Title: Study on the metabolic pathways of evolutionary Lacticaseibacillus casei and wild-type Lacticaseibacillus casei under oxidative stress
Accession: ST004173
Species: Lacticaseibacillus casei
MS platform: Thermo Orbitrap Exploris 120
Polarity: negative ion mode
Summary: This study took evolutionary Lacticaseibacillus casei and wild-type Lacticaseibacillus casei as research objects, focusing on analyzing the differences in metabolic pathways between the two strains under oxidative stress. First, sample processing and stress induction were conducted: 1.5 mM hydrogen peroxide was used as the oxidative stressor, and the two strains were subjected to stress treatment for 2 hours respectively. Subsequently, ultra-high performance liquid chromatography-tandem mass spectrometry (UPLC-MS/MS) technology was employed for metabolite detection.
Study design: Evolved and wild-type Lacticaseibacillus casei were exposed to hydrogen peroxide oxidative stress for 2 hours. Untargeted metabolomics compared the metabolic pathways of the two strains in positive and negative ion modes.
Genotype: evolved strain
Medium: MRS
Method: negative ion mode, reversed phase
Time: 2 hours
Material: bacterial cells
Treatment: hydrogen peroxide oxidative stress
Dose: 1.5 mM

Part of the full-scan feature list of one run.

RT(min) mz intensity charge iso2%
2.97 759.829 6.8e5 2 -
2.98 765.355 1.3e6 1 -
2.98 579.191 1.0e6 - -
2.98 833.383 7.4e5 1 -
2.98 227.104 2.4e6 1 -
2.98 373.173 1.9e6 - -
2.98 316.152 1.7e6 1 -
2.98 288.157 1.4e6 1 -
2.98 576.235 8.8e5 1 -
2.98 802.847 6.3e5 2 -
2.98 443.228 4.4e5 - -
2.98 275.104 4.3e5 - -
2.98 788.340 4.3e5 2 -
2.98 378.131 4.2e5 - -
2.99 330.204 1.9e6 1 -
2.99 628.259 1.1e6 1 -
2.99 653.363 7.8e5 1 -
2.99 526.264 7.3e5 1 -
2.99 331.162 5.1e5 - -
2.99 321.110 4.1e5 - -
2.99 586.285 3.4e6 1 5
2.99 831.358 9.5e5 2 -
2.99 431.179 5.2e5 - -
2.99 364.128 4.6e5 - -
2.99 579.242 4.6e5 - -
2.99 676.309 4.6e5 - -
2.99 399.189 1.6e6 1 -
2.99 446.169 1.2e6 1 -
2.99 533.210 6.2e5 1 -
2.99 472.205 6.0e5 - -
2.99 336.121 4.5e5 - -
3.00 920.413 1.8e6 1 17
3.00 708.333 1.2e6 1 -
3.00 584.269 6.6e5 - -
3.00 914.922 4.7e5 2 -
3.00 440.252 3.0e6 1 -
3.00 710.349 1.7e6 1 -
3.00 773.352 1.7e6 2 -
3.00 358.199 1.2e6 - -
3.00 318.167 6.7e5 - -
3.00 318.110 6.6e5 - -
3.00 413.170 4.6e5 - -
3.01 754.340 1.6e6 1 -
3.01 726.823 1.4e6 2 -
3.01 719.300 1.2e6 1 -
3.01 821.351 1.2e6 2 -
3.01 369.215 6.4e5 - -
3.01 74.808 5.4e5 - -
3.01 397.221 5.2e5 - -
3.01 438.236 5.1e5 - -
3.01 169.014 5.0e5 - -
3.01 776.360 4.7e5 1 -
3.01 655.307 4.6e5 - -
3.01 356.147 3.3e6 1 -
3.01 268.178 1.8e6 - -
3.01 632.306 1.5e6 1 -
3.01 948.929 1.0e6 2 -
3.01 798.364 1.0e6 1 -
3.01 389.073 8.9e5 1 -
3.01 391.209 8.1e5 - -
3.01 971.933 5.9e5 2 -
3.01 805.352 5.5e5 1 -
3.01 796.847 4.6e5 2 -
3.02 578.689 1.8e6 1 -
3.02 904.419 1.2e6 1 15
3.02 688.318 6.8e5 - -
3.02 832.356 5.3e5 2 -
3.02 734.349 2.7e6 1 11
3.02 936.409 2.6e6 1 21
3.02 797.418 1.1e6 1 -
3.02 809.382 9.3e5 1 -
3.02 609.667 9.1e5 2 -
3.02 866.404 6.1e5 - -
3.02 509.166 5.7e5 - -
3.02 669.322 5.5e5 - -
3.02 667.307 5.0e5 1 -
3.03 451.629 2.2e6 2 -
3.03 258.146 1.7e6 - -
3.03 904.267 1.7e6 1 14
3.03 893.384 6.9e5 - -
3.03 300.193 6.8e5 1 -
3.03 474.221 6.3e5 1 -
3.03 454.267 5.3e5 1 -
3.03 360.142 5.0e5 - -
3.03 825.378 4.9e5 1 -
3.03 648.274 2.7e6 1 10
3.03 283.120 9.4e5 - -
3.03 302.162 7.5e5 - -
3.03 585.272 6.7e5 - -
3.04 302.136 2.1e6 1 -
3.04 545.130 5.2e5 - -
3.04 357.215 4.3e5 - -
3.04 275.104 1.4e6 1 -
3.04 973.450 6.0e5 1 -
3.04 500.236 5.0e5 - -
3.04 540.279 4.3e5 - -
3.05 321.110 2.0e6 1 -
3.05 422.157 1.7e6 1 -
3.05 754.288 1.2e6 2 -
3.05 751.831 1.2e6 2 -
3.05 385.209 7.8e5 - -
3.05 767.371 5.6e5 - -
3.05 380.146 5.0e5 - -
3.05 790.339 4.8e5 1 -
3.05 851.440 2.3e6 1 12
3.05 101.024 1.9e6 - -
3.05 734.312 1.1e6 1 -
3.05 484.206 6.6e5 - -
3.05 308.126 4.3e5 - -
3.06 762.307 8.0e5 1 -
3.06 528.280 6.3e5 - -
3.06 810.367 5.3e5 1 -
3.06 830.389 5.1e5 2 -
3.06 930.448 5.0e5 1 -
3.06 995.445 4.9e5 1 -
3.06 594.290 4.7e5 - -
3.06 713.312 4.5e5 - -
3.06 341.183 2.7e6 1 -
3.06 543.243 1.3e6 1 -
3.06 302.173 1.2e6 1 -
3.06 654.191 1.0e6 2 -
3.06 596.306 8.4e5 1 -
3.06 308.139 5.8e5 - -
3.06 335.136 5.4e5 - -
3.06 371.194 5.3e5 - -
3.06 933.447 4.8e5 1 -
3.07 245.115 1.9e6 1 -
3.07 525.269 1.8e6 - -
3.07 783.347 1.7e6 2 -
3.07 677.291 1.5e6 1 -
3.07 628.296 1.2e6 1 -
3.07 691.280 1.2e6 1 -
3.07 631.188 8.4e5 2 -
3.07 573.252 6.4e5 - -
3.07 862.370 5.5e5 1 -
3.07 805.388 5.4e5 - -
3.07 590.250 5.4e5 - -
3.07 613.296 2.6e6 1 -
3.07 681.323 6.9e5 1 -
3.07 552.280 2.7e6 1 -
3.07 598.285 1.4e6 1 -
3.07 559.274 1.3e6 1 -
3.07 215.104 1.1e6 - -
3.07 470.191 1.0e6 1 -
3.07 715.328 1.0e6 1 -
3.07 880.420 8.3e5 1 -
3.07 251.104 7.9e5 - -
3.07 835.399 6.6e5 1 -
3.07 569.684 6.4e5 2 -
3.07 793.387 4.8e5 - -
3.07 439.220 4.7e5 - -
3.07 428.179 4.5e5 - -
3.07 399.153 4.3e5 - -
3.08 365.136 2.9e6 1 -
3.08 513.232 2.1e6 1 -
3.08 470.226 1.9e6 1 -
3.08 499.253 1.8e6 1 -
3.08 917.373 1.2e6 2 -
3.08 780.320 1.2e6 2 -
3.08 350.136 1.2e6 - -
3.08 341.147 1.1e6 - -
3.08 421.185 6.7e5 - -
3.08 201.125 4.5e5 - -
3.08 498.138 4.3e5 - -
3.08 517.228 2.9e6 1 6
3.08 346.162 2.3e6 1 -
3.08 344.183 2.1e6 - -
3.08 728.323 1.8e6 - -
3.08 298.141 1.2e6 - -
3.08 676.308 1.1e6 1 -
3.08 977.434 7.3e5 1 -
3.08 343.130 6.9e5 - -
3.08 292.131 6.8e5 - -
3.08 740.361 6.8e5 1 -
3.08 443.227 6.4e5 - -
3.08 743.833 6.4e5 2 -
3.08 537.268 4.2e5 - -
3.09 278.115 2.7e6 1 -
3.09 633.791 1.7e6 2 -
3.09 281.082 1.7e6 - -
3.09 729.305 1.7e6 1 14
3.09 459.627 1.4e6 2 -
3.09 853.371 1.3e6 1 -
3.09 806.382 1.1e6 2 -
3.09 180.067 8.8e5 - -
3.09 843.368 7.4e5 2 -
3.09 778.376 7.3e5 1 -
3.09 852.383 5.5e5 2 -
3.09 400.221 5.3e5 - -
3.09 583.291 4.8e5 - -
3.09 84.705 4.7e5 - -
3.09 223.073 8.0e5 - -
3.09 560.257 6.0e5 1 -
3.09 290.089 5.2e5 - -
3.09 743.252 5.1e5 - -
3.09 920.262 5.1e5 1 -
3.09 508.169 4.5e5 - -
3.10 620.269 3.6e6 1 8
3.10 355.199 3.3e6 1 -
3.10 229.156 3.3e6 1 -
